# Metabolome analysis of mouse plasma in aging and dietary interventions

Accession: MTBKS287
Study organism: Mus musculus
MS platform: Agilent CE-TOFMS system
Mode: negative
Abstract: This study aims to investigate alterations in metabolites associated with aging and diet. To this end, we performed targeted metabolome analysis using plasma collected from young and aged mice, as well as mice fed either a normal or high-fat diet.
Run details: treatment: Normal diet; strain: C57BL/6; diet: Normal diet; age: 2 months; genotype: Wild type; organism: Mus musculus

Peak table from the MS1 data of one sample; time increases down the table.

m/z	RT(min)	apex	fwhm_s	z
150.048	16.54	1.6e3	8	-
58.901	16.55	4.1e3	5	-
134.043	16.55	3.1e3	236	-
60.482	16.57	4.4e3	7	-
60.854	16.57	2.7e3	11	-
60.940	16.57	2.6e3	5	-
118.971	16.57	1.7e3	7	-
92.191	16.58	5.3e3	13	-
92.469	16.58	2.5e3	6	-
118.793	16.60	1.6e3	3	-
61.746	16.60	1.5e3	7	-
58.941	16.61	4.7e3	12	-
60.559	16.61	3.8e3	6	-
92.291	16.61	3.6e3	12	-
92.313	16.61	3.4e3	9	-
152.059	16.61	1.8e3	454	-
61.801	16.61	1.5e3	6	-
118.958	16.62	1.8e3	5	-
120.549	16.63	3.8e3	5	-
121.246	16.63	2.1e3	5	-
118.451	16.63	2.0e3	7	-
118.933	16.63	1.8e3	17	-
61.618	16.63	1.6e3	5	-
92.229	16.64	4.5e3	7	-
92.269	16.64	4.0e3	8	-
89.024	16.64	1.6e3	33	-
61.135	16.65	2.7e3	5	-
123.988	16.65	1.9e3	7	-
118.603	16.65	1.8e3	5	-
77.996	16.67	4.7e3	145	-
61.272	16.68	2.2e3	4	-
94.991	16.68	1.7e3	7	-
60.148	16.69	7.2e3	5	-
61.322	16.69	2.1e3	7	-
118.552	16.69	1.9e3	6	-
119.809	16.70	8.4e3	6	-
124.040	16.70	1.9e3	10	-
94.995	16.71	1.7e3	6	-
60.184	16.72	7.0e3	14	-
58.731	16.72	4.3e3	5	-
60.482	16.72	4.3e3	9	-
58.533	16.72	2.8e3	5	-
120.613	16.73	3.4e3	7	-
60.881	16.73	2.7e3	4	-
61.454	16.75	1.9e3	3	-
65.997	16.77	1.5e3	12	-
61.090	16.78	3.1e3	19	-
61.500	16.78	1.8e3	5	-
119.943	16.79	6.8e3	3	-
120.978	16.79	2.5e3	7	-
121.547	16.79	1.8e3	6	-
120.600	16.80	3.4e3	4	-
195.052	16.80	3.1e3	7	-
121.175	16.80	2.4e3	10	-
196.046	16.80	2.1e3	13	-
256.049	16.80	1.9e3	13	-
60.184	16.81	6.7e3	16	-
92.291	16.81	3.6e3	14	-
195.047	16.81	3.2e3	13	-
120.281	16.82	5.4e3	3	-
94.991	16.82	1.7e3	7	-
121.509	16.82	1.6e3	5	-
150.046	16.82	1.6e3	14	-
120.351	16.83	4.7e3	6	-
120.383	16.83	4.6e3	10	-
60.894	16.83	2.6e3	5	-
389.105	16.83	2.3e3	11	-
61.660	16.84	1.6e3	7	-
120.792	16.85	2.9e3	9	-
120.900	16.85	2.5e3	12	-
60.374	16.87	4.7e3	7	-
122.980	16.87	2.6e3	3	-
194.988	16.87	2.3e3	17	-
118.844	16.87	1.5e3	5	-
61.117	16.88	2.6e3	7	-
60.917	16.88	2.5e3	5	-
91.037	16.88	1.8e3	7	-
77.022	16.88	1.4e3	13	-
60.166	16.89	6.8e3	11	-
60.238	16.89	6.4e3	9	-
92.196	16.89	4.9e3	5	-
58.865	16.90	4.3e3	7	-
92.475	16.90	2.2e3	5	-
118.047	16.90	1.9e3	9	-
92.632	16.90	1.8e3	5	-
121.714	16.90	1.6e3	5	-
118.084	16.92	1.9e3	7	-
59.950	16.93	7.7e3	7	-
60.899	16.93	2.5e3	5	-
118.135	16.93	2.0e3	6	-
150.043	16.93	1.7e3	10	-
106.021	16.94	1.8e3	9	-
61.536	16.94	1.8e3	5	-
59.850	16.95	8.7e3	7	-
61.094	16.95	3.0e3	4	-
96.974	16.95	1.6e3	99	-
118.958	16.95	1.6e3	5	-
60.220	16.97	6.1e3	5	-
60.202	16.98	6.4e3	9	-
58.937	16.98	4.6e3	4	-
58.655	16.98	3.9e3	7	-
92.358	16.98	3.3e3	6	-
124.040	16.98	1.8e3	5	-
119.937	16.99	6.5e3	8	-
60.410	16.99	4.5e3	5	-
118.009	17.00	1.7e3	5	-
61.879	17.00	1.5e3	7	-
120.344	17.01	5.0e3	9	-
118.400	17.01	2.0e3	5	-
60.374	17.03	4.8e3	5	-
233.064	17.04	5.2e3	13	1
60.446	17.04	4.3e3	6	-
61.604	17.04	1.7e3	7	-
61.655	17.06	1.6e3	3	-
118.261	17.07	2.1e3	9	-
118.552	17.07	1.9e3	9	-
60.954	17.08	2.6e3	4	-
194.984	17.08	2.5e3	15	-
120.958	17.08	2.5e3	7	-
231.209	17.08	2.2e3	15	-
106.021	17.08	1.7e3	11	-
120.498	17.10	4.0e3	8	-
94.991	17.10	1.9e3	58	-
118.704	17.10	1.7e3	4	-
232.070	17.11	8.6e3	15	-
60.279	17.11	5.6e3	7	-
58.580	17.11	3.4e3	5	-
65.997	17.11	1.4e3	10	-
60.392	17.12	4.6e3	5	-
120.536	17.12	3.7e3	7	-
120.881	17.12	2.6e3	8	-
121.259	17.12	2.1e3	7	-
121.701	17.12	1.5e3	5	-
61.272	17.13	2.1e3	13	-
92.133	17.14	1.0e4	5	-
61.208	17.14	2.5e3	9	-
194.989	17.14	2.2e3	9	-
666.024	17.14	1.7e3	189	-
60.225	17.17	5.9e3	6	-
61.140	17.17	2.6e3	5	-
61.190	17.17	2.3e3	3	-
124.040	17.18	1.8e3	7	-
61.737	17.18	1.5e3	8	-
60.310	17.19	5.0e3	6	-
60.491	17.19	4.4e3	4	-
60.636	17.19	3.4e3	5	-
61.094	17.20	3.0e3	7	-
59.954	17.22	7.5e3	5	-
682.022	17.22	1.6e3	24	-
60.184	17.23	7.2e3	9	-
58.941	17.23	4.6e3	5	-
60.777	17.23	3.1e3	6	-
118.185	17.23	2.1e3	6	-
59.945	17.24	7.6e3	7	-
120.281	17.24	5.3e3	4	-
91.034	17.24	1.6e3	7	-
344.977	17.24	1.4e3	79	-
121.393	17.26	1.9e3	7	-
59.846	17.27	9.2e3	4	-
58.767	17.27	4.3e3	5	-
58.664	17.27	4.0e3	5	-
121.733	17.27	1.5e3	5	-
66.002	17.27	1.5e3	12	-
119.745	17.28	1.0e4	8	-
60.166	17.28	6.9e3	35	-
61.472	17.30	1.8e3	8	-
121.483	17.30	1.8e3	5	-
121.599	17.30	1.6e3	5	-
58.892	17.31	4.1e3	5	-
60.527	17.31	3.9e3	5	-
122.041	17.31	2.7e3	4	-
118.958	17.31	1.9e3	7	-
118.400	17.31	1.9e3	5	-
73.030	17.31	1.5e3	130	-
118.628	17.32	1.7e3	7	-
119.981	17.33	6.4e3	7	-
92.660	17.33	1.4e3	5	-
59.859	17.36	8.7e3	9	-
58.972	17.36	4.5e3	6	-
61.108	17.36	3.1e3	3	-
61.573	17.36	1.7e3	5	-
60.184	17.37	6.8e3	33	-
60.586	17.37	3.6e3	5	-
123.993	17.37	1.7e3	13	-
59.774	17.38	1.0e4	6	-
119.777	17.38	9.3e3	7	-
121.336	17.38	2.0e3	5	-
61.550	17.38	1.7e3	6	-
58.941	17.39	4.6e3	6	-
58.562	17.39	3.0e3	5	-
118.673	17.39	1.7e3	5	-
118.983	17.39	1.7e3	11	-
121.727	17.39	1.6e3	7	-
61.792	17.39	1.4e3	9	-
124.035	17.40	1.9e3	9	-
61.819	17.40	1.5e3	6	-
92.448	17.41	2.3e3	9	-
92.425	17.42	2.5e3	10	-
150.047	17.42	1.5e3	3	-
60.292	17.43	5.7e3	3	-
